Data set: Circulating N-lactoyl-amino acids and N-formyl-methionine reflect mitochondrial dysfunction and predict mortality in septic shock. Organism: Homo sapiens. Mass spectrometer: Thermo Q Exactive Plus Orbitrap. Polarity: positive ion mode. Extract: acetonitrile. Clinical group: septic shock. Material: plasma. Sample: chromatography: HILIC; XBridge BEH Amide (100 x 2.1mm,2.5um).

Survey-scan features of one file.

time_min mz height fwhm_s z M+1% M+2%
1.41 120.056 4.0e5 5 - - -
1.41 97.040 2.1e5 6 - - -
1.45 83.085 3.3e5 5 - - -
1.45 152.070 3.3e5 7 - - -
1.45 96.044 2.1e5 9 - - -
1.45 128.071 1.8e5 5 - - -
1.46 90.064 9.9e5 3 - - -
1.46 110.036 9.3e5 8 - - -
1.46 121.028 7.6e5 5 - - -
1.46 172.133 6.4e5 7 - - -
1.46 142.123 6.2e5 5 - - -
1.46 95.049 6.2e5 6 - - -
1.46 816.589 5.5e5 5 - - -
1.46 130.086 4.2e5 6 - - -
1.46 874.666 3.5e5 6 - - -
1.46 272.113 3.2e5 5 - - -
1.46 103.054 2.6e5 5 - - -
1.46 155.107 2.6e5 8 - - -
1.46 872.652 2.2e5 5 1 64 -
1.46 183.101 2.0e5 5 - - -
1.46 111.044 2.0e5 5 - - -
1.46 109.065 1.9e5 6 - - -
1.46 128.107 1.6e5 3 - - -
1.46 136.076 1.3e5 6 - - -
1.48 280.058 1.1e6 6 - - -
1.48 73.065 1.1e6 6 - - -
1.48 122.036 1.1e6 5 - - -
1.48 848.652 1.1e6 6 1 59 -
1.48 134.060 9.5e5 5 - - -
1.48 88.288 8.6e5 7 - - -
1.48 850.667 8.5e5 9 1 61 -
1.48 790.574 8.3e5 5 1 54 -
1.48 123.044 6.6e5 6 - - -
1.48 87.397 4.9e5 10 - - -
1.48 846.636 4.8e5 5 1 53 -
1.48 830.567 4.2e5 5 - - -
1.48 780.588 4.2e5 6 - - -
1.48 92.731 4.1e5 6 - - -
1.48 876.682 4.0e5 8 1 74 -
1.48 243.100 3.9e5 5 - - -
1.48 88.399 3.7e5 6 - - -
1.48 85.173 3.4e5 5 - - -
1.48 131.107 2.7e5 6 - - -
1.48 106.065 2.2e5 6 - - -
1.48 860.614 2.0e5 5 - - -
1.48 92.843 1.8e5 5 - - -
1.48 483.089 1.8e5 6 - - -
1.48 764.557 1.7e5 7 - - -
1.48 77.038 1.6e5 5 - - -
1.50 378.111 1.2e6 6 1 18 -
1.50 90.176 1.2e6 7 - - -
1.50 804.553 6.9e5 6 1 52 -
1.50 783.602 6.8e5 5 - - -
1.50 325.248 4.5e5 5 - - -
1.50 84.619 4.2e5 3 - - -
1.50 878.698 3.6e5 18 1 58 -
1.50 820.582 3.4e5 5 - - -
1.50 85.397 3.2e5 7 - - -
1.50 195.639 2.9e5 5 - - -
1.50 310.155 2.6e5 8 - - -
1.50 117.091 2.1e5 8 - - -
1.50 89.615 1.9e5 8 - - -
1.50 122.096 1.6e5 31 - - -
1.50 774.541 1.6e5 5 - - -
1.50 205.097 1.4e5 8 - - -
1.50 92.955 1.4e5 5 - - -
1.50 500.115 1.1e5 5 - - -
1.52 742.574 1.2e6 8 1 60 -
1.52 750.543 4.3e5 8 1 48 -
1.52 86.726 3.5e5 7 - - -
1.52 90.289 3.0e5 6 - - -
1.52 98.983 1.5e5 10 - - -
1.52 824.610 1.2e5 6 - - -
1.54 87.286 1.1e6 7 - - -
1.54 766.536 9.7e5 6 1 43 -
1.54 125.000 9.6e5 13 - - -
1.54 81.393 7.2e5 3 - - -
1.54 754.538 6.2e5 7 1 51 -
1.54 84.060 4.8e5 6 - - -
1.54 792.552 3.9e5 8 1 53 -
1.54 724.526 3.8e5 6 - - -
1.54 87.060 3.2e5 7 - - -
1.54 87.621 2.3e5 7 - - -
1.54 748.526 2.0e5 6 - - -
1.56 764.522 1.1e6 7 1 42 -
1.56 718.573 7.2e5 6 1 34 -
1.56 84.730 5.7e5 8 - - -
1.56 189.639 5.0e5 7 2 37 -
1.56 86.096 5.0e5 13 - - -
1.56 81.504 4.8e5 6 - - -
1.56 181.026 4.7e5 6 - - -
1.56 752.557 2.7e5 8 1 75 -
1.56 140.011 2.6e5 10 - - -
1.56 716.558 2.4e5 8 - - -
1.56 111.117 2.3e5 7 - - -
1.56 189.890 1.8e5 8 - - -
1.56 85.841 1.3e5 5 - - -
1.56 166.026 9.7e4 8 - - -
1.58 98.984 8.6e5 13 - - -
1.58 135.101 5.9e5 8 - - -
1.58 720.552 4.9e5 6 - - -
1.58 704.522 4.8e5 7 1 35 -
1.58 772.547 4.3e5 7 - - -
1.58 130.065 3.7e5 6 - - -
1.58 211.144 3.0e5 8 - - -
1.58 445.160 2.9e5 8 - - -
1.58 431.315 2.9e5 6 - - -
1.58 90.091 2.6e5 16 - - -
1.58 720.589 2.2e5 9 - - -
1.58 169.133 1.5e5 9 - - -
1.58 87.733 1.0e5 5 - - -
1.58 196.647 8.7e4 5 - - -
1.60 234.133 1.0e6 5 - - -
1.60 716.522 7.2e5 7 1 46 -
1.60 718.536 5.3e5 7 1 33 -
1.60 72.081 4.0e5 43 - - -
1.60 798.563 3.8e5 5 - - -
1.60 74.060 3.8e5 12 - - -
1.60 197.081 3.3e5 6 - - -
1.60 179.070 3.1e5 5 - - -
1.60 400.077 2.7e5 5 - - -
1.60 197.128 2.5e5 8 - - -
1.60 87.622 2.0e5 9 - - -
1.60 143.107 1.7e5 7 - - -
1.60 800.576 1.6e5 6 - - -
1.62 785.649 1.1e6 8 1 52 -
1.62 675.270 9.8e5 6 1 38 -
1.62 774.562 9.5e5 6 1 57 -
1.62 776.579 8.4e5 6 - - -
1.62 727.574 8.2e5 5 1 40 -
1.62 300.076 7.2e5 5 - - -
1.62 783.635 7.1e5 6 1 47 -
1.62 405.181 6.2e5 4 - - -
1.62 647.511 4.1e5 6 - - -
1.62 717.589 3.7e5 5 - - -
1.62 257.093 3.6e5 5 - - -
1.62 78.061 3.6e5 5 - - -
1.62 781.620 3.2e5 5 - - -
1.62 687.543 3.0e5 4 - - -
1.62 218.121 3.0e5 4 - - -
1.62 140.070 2.9e5 8 - - -
1.62 592.469 2.7e5 5 - - -
1.62 221.022 2.6e5 6 - - -
1.62 807.633 2.2e5 5 - - -
1.62 422.326 2.0e5 5 - - -
1.62 397.139 2.0e5 13 - - -
1.62 300.134 1.9e5 25 - - -
1.62 717.558 1.7e5 7 - - -
1.62 200.037 1.4e5 8 - - -
1.62 446.296 1.4e5 6 - - -
1.62 454.389 1.4e5 5 - - -
1.62 490.322 1.3e5 5 - - -
1.62 827.664 1.2e5 8 - - -
1.62 125.096 1.2e5 5 - - -
1.62 844.653 1.2e5 17 - - -
1.64 500.304 1.1e6 6 1 28 -
1.64 372.311 9.9e5 5 1 25 -
1.64 482.293 9.7e5 6 1 34 -
1.64 757.621 8.7e5 6 - - -
1.64 396.311 7.3e5 5 - - -
1.64 480.344 6.1e5 5 - - -
1.64 469.109 5.8e5 6 1 22 -
1.64 394.295 4.9e5 5 - - -
1.64 755.605 3.6e5 5 - - -
1.64 627.534 3.3e5 5 - - -
1.64 136.076 3.1e5 6 - - -
1.64 78.285 2.9e5 5 - - -
1.64 550.387 2.8e5 5 - - -
1.64 691.265 2.7e5 6 - - -
1.64 904.589 2.5e5 6 1 51 -
1.64 157.097 2.2e5 9 - - -
1.64 402.269 1.7e5 6 - - -
1.64 415.196 1.6e5 5 - - -
1.64 90.183 1.6e5 7 - - -
1.64 316.111 1.5e5 7 - - -
1.64 594.485 1.2e5 5 - - -
1.64 534.348 1.0e5 7 - - -
1.64 167.106 9.5e4 11 - - -
1.66 568.339 1.2e6 5 1 30 -
1.66 360.090 1.0e6 6 1 17 -
1.66 570.355 5.6e5 6 1 31 -
1.66 392.279 5.5e5 5 1 21 -
1.66 358.295 4.3e5 6 - - -
1.66 166.053 3.7e5 9 - - -
1.66 548.372 3.1e5 6 - - -
1.66 128.107 3.1e5 15 - - -
1.66 300.217 2.9e5 5 - - -
1.66 136.022 2.8e5 38 - - -
1.66 816.621 2.8e5 17 1 55 -
1.66 210.022 2.3e5 6 - - -
1.66 204.087 1.3e5 6 - - -
1.66 139.086 8.4e4 8 - - -
1.68 526.292 1.2e6 5 1 31 -
1.68 480.308 1.1e6 5 1 24 -
1.68 508.376 1.1e6 5 1 27 -
1.68 510.355 1.1e6 5 1 29 -
1.68 153.078 1.1e6 12 - - -
1.68 138.055 9.3e5 12 - - -
1.68 518.321 9.1e5 5 1 34 -
1.68 387.137 8.7e5 7 1 27 -
1.68 482.360 8.4e5 5 1 25 -
1.68 366.263 8.2e5 4 - - -
1.68 285.123 5.6e5 17 1 15 -
1.68 542.323 4.9e5 6 - - -
1.68 192.105 4.8e5 12 - - -
1.68 442.352 4.1e5 4 - - -
1.68 528.309 3.6e5 5 - - -
1.68 508.340 3.5e5 4 - - -
1.68 302.215 3.3e5 4 - - -
1.68 554.392 3.3e5 5 - - -
1.68 249.097 2.6e5 16 - - -
1.68 85.028 2.0e5 12 - - -
1.68 389.152 2.0e5 11 - - -
1.68 152.070 1.8e5 20 - - -
1.68 354.264 1.3e5 5 - - -
1.68 410.290 1.0e5 6 - - -
1.70 80.049 1.2e6 29 - - -
1.70 454.292 1.0e6 5 1 22 -
1.70 468.308 7.4e5 5 - - -
1.70 330.263 5.2e5 5 - - -
1.70 346.066 4.9e5 6 - - -
1.70 414.321 4.0e5 6 - - -
1.70 417.165 2.5e5 17 - - -
1.70 416.337 2.5e5 5 - - -
1.72 419.181 5.0e5 13 1 23 -
1.72 124.043 4.7e5 11 - - -
1.72 597.287 3.9e5 5 1 35 -
1.72 412.305 3.8e5 5 1 20 -
1.72 132.102 2.8e5 12 - - -
1.72 399.155 2.2e5 15 - - -
1.72 582.245 2.0e5 17 - - -
1.72 445.222 1.6e5 5 - - -
1.72 370.204 1.5e5 5 - - -
1.72 457.124 1.4e5 36 - - -
1.72 898.783 6.6e4 12 - - -
1.74 137.071 1.2e6 29 1 8 -
1.74 201.044 8.2e5 11 - - -
1.74 184.060 7.4e5 10 - - -
1.74 425.134 7.2e5 12 1 21 -
1.74 388.305 3.9e5 7 - - -
1.74 245.050 3.3e5 13 - - -
1.74 443.145 2.2e5 14 - - -
1.74 372.201 1.0e5 14 - - -
1.76 483.187 1.4e5 10 - - -
1.76 166.050 1.0e5 10 - - -
1.76 872.769 9.9e4 12 1 56 -
1.76 244.052 9.4e4 11 - - -
1.76 900.798 6.4e4 19 - - -
1.76 369.351 6.3e4 17 - - -
1.76 203.091 5.6e4 7 - - -
1.78 386.290 5.5e5 10 1 24 -
1.78 874.784 1.7e5 31 1 61 -
1.78 195.113 1.6e5 12 - - -
1.78 512.335 1.3e5 10 - - -
1.80 218.092 2.2e5 18 - - -
1.80 518.336 1.9e5 6 - - -
1.82 144.102 3.3e5 10 - - -
1.82 198.033 2.9e5 14 - - -
1.82 179.118 2.7e5 11 - - -
1.82 230.084 2.4e5 12 - - -
1.82 522.286 9.6e4 7 - - -
1.82 585.266 9.3e4 11 - - -
1.82 163.063 8.6e4 8 - - -
1.82 184.108 8.2e4 8 - - -
1.82 462.202 6.3e4 28 - - -
1.82 339.236 6.1e4 8 - - -
1.82 522.223 5.7e4 8 - - -
1.84 213.098 7.4e5 17 1 10 -
1.84 209.103 4.2e5 13 1 13 -
1.84 192.159 3.6e5 11 - - -
1.84 181.072 3.1e5 18 - - -
1.84 70.029 1.5e5 11 - - -
1.84 125.004 1.5e5 23 - - -
1.84 259.079 1.2e5 8 - - -
1.84 115.050 1.2e5 14 - - -
1.84 149.071 8.5e4 10 - - -
1.84 157.049 8.4e4 13 - - -
1.84 333.075 7.3e4 13 - - -
1.84 144.982 6.8e4 30 - - -
1.84 167.039 6.7e4 12 - - -
1.84 190.090 6.5e4 13 - - -
1.84 349.139 6.4e4 8 - - -
1.84 207.058 6.1e4 17 - - -
1.84 199.144 6.1e4 16 - - -
1.84 271.079 5.7e4 8 - - -
1.84 313.154 5.7e4 10 - - -
1.86 246.068 8.1e5 14 - - -
1.86 227.059 4.4e5 14 - - -
1.86 116.071 3.4e5 13 - - -
1.86 340.048 1.8e5 16 - - -
1.86 303.100 7.0e4 19 - - -
1.86 433.283 6.1e4 19 - - -
1.88 267.052 4.5e5 14 - - -
1.88 303.123 2.8e5 13 - - -
1.88 283.175 1.7e5 17 - - -
1.88 178.089 1.7e5 16 - - -
1.88 245.087 1.7e5 13 - - -
1.90 188.128 9.9e4 16 - - -
1.90 511.115 8.1e4 8 - - -
1.92 298.097 1.2e5 20 - - -
1.92 185.103 1.1e5 17 - - -
1.92 389.257 1.0e5 19 - - -
1.94 123.055 4.2e5 14 - - -
1.94 195.123 3.8e5 14 - - -
1.94 239.149 3.0e5 16 - - -
1.94 432.280 3.0e5 22 - - -
1.94 76.076 8.6e4 12 - - -
1.94 148.097 7.8e4 12 - - -
1.94 283.026 6.4e4 11 - - -
1.96 158.060 1.9e5 16 - - -
1.96 132.044 1.7e5 11 - - -
1.96 114.055 8.2e4 19 - - -
1.96 157.076 8.0e4 19 - - -
1.98 344.227 6.0e5 18 1 18 -
1.98 178.053 3.8e5 13 - - -
1.98 300.201 3.0e5 17 1 14 -
1.98 212.118 1.3e5 25 - - -
1.98 442.081 1.3e5 28 - - -
1.98 256.175 9.4e4 16 - - -
1.98 117.023 9.0e4 12 - - -
2.00 143.081 3.0e5 16 - - -
2.00 658.286 1.5e5 28 1 44 -
2.00 172.097 7.8e4 25 - - -
2.02 251.175 1.1e6 20 1 16 -
2.02 143.118 3.6e5 16 - - -
2.02 171.149 2.8e5 232 - - -
2.02 486.122 2.2e5 30 1 22 -
2.02 151.096 1.8e5 13 - - -
2.02 186.126 1.6e5 14 - - -
2.02 100.112 1.6e5 90 - - -
2.02 466.025 1.1e5 19 - - -
2.02 160.043 8.5e4 13 - - -
2.04 243.181 8.6e5 17 - - -
2.04 388.254 5.6e5 22 - - -
2.04 258.065 1.4e5 16 - - -
2.04 476.306 1.3e5 24 - - -
2.04 98.060 1.2e5 17 - - -
2.04 876.798 8.8e4 37 - - -
2.04 327.201 8.2e4 17 - - -
2.04 904.590 6.5e4 8 1 46 -
2.04 317.056 6.2e4 47 - - -
2.06 125.107 7.3e5 16 1 8 -
2.06 207.110 7.1e5 17 1 9 -
2.06 223.084 1.3e5 14 - - -
2.06 165.066 1.1e5 19 - - -
2.06 97.040 8.7e4 88 - - -
2.10 173.128 1.9e5 16 - - -
2.10 185.117 7.6e4 18 - - -
2.12 226.082 9.9e4 17 - - -
2.12 244.185 9.9e4 17 - - -
2.14 191.093 2.2e5 17 - - -
2.14 226.180 2.0e5 30 - - -
2.14 339.236 9.4e4 37 - - -
2.14 170.081 8.3e4 13 - - -
2.14 150.037 8.2e4 24 - - -
2.14 124.897 7.4e4 17 - - -
2.14 221.170 5.9e4 24 - - -
2.16 261.065 8.7e5 41 1 10 -
2.16 244.058 5.9e5 40 - - -
2.16 441.078 5.6e5 31 - - -
2.16 463.170 3.9e5 17 1 24 -
2.16 167.073 2.1e5 12 - - -
2.16 333.144 1.8e5 26 - - -
2.16 75.055 1.8e5 19 - - -
2.16 244.191 1.7e5 30 - - -
2.16 447.065 1.5e5 23 - - -
2.16 195.113 1.0e5 16 - - -
2.16 85.028 8.8e4 19 - - -
2.16 153.078 8.8e4 17 - - -
2.16 153.054 7.4e4 18 - - -
2.16 159.113 6.7e4 22 - - -
2.16 313.154 6.1e4 11 - - -
2.16 126.895 5.8e4 14 - - -
2.16 285.181 5.8e4 20 - - -
2.16 279.122 5.6e4 13 - - -
2.18 194.104 9.0e5 13 1 10 -
2.18 104.071 7.3e5 11 1 7 -
2.18 153.072 5.9e5 17 - - -
2.18 544.119 3.8e5 32 1 28 -
2.18 130.159 3.7e5 12 - - -
2.18 220.060 3.6e5 17 - - -
2.18 221.068 2.6e5 13 - - -
2.18 477.076 2.6e5 24 - - -
2.18 194.092 1.6e5 11 - - -
2.18 427.062 1.6e5 23 - - -
2.18 376.141 1.5e5 26 - - -
2.18 359.221 1.5e5 34 - - -
2.18 110.060 1.1e5 13 - - -
2.18 111.055 1.0e5 42 - - -
2.18 235.057 1.0e5 20 - - -
2.20 167.093 1.0e6 12 1 8 -
2.20 153.060 6.1e5 8 - - -
2.20 211.107 5.7e5 14 - - -
2.20 155.070 3.3e5 18 1 10 -
2.20 153.076 1.4e5 16 - - -
2.20 153.044 1.1e5 8 - - -
2.20 153.003 1.1e5 12 - - -
2.20 475.171 1.1e5 26 - - -
2.20 164.074 8.4e4 13 - - -
2.20 177.015 7.9e4 11 - - -
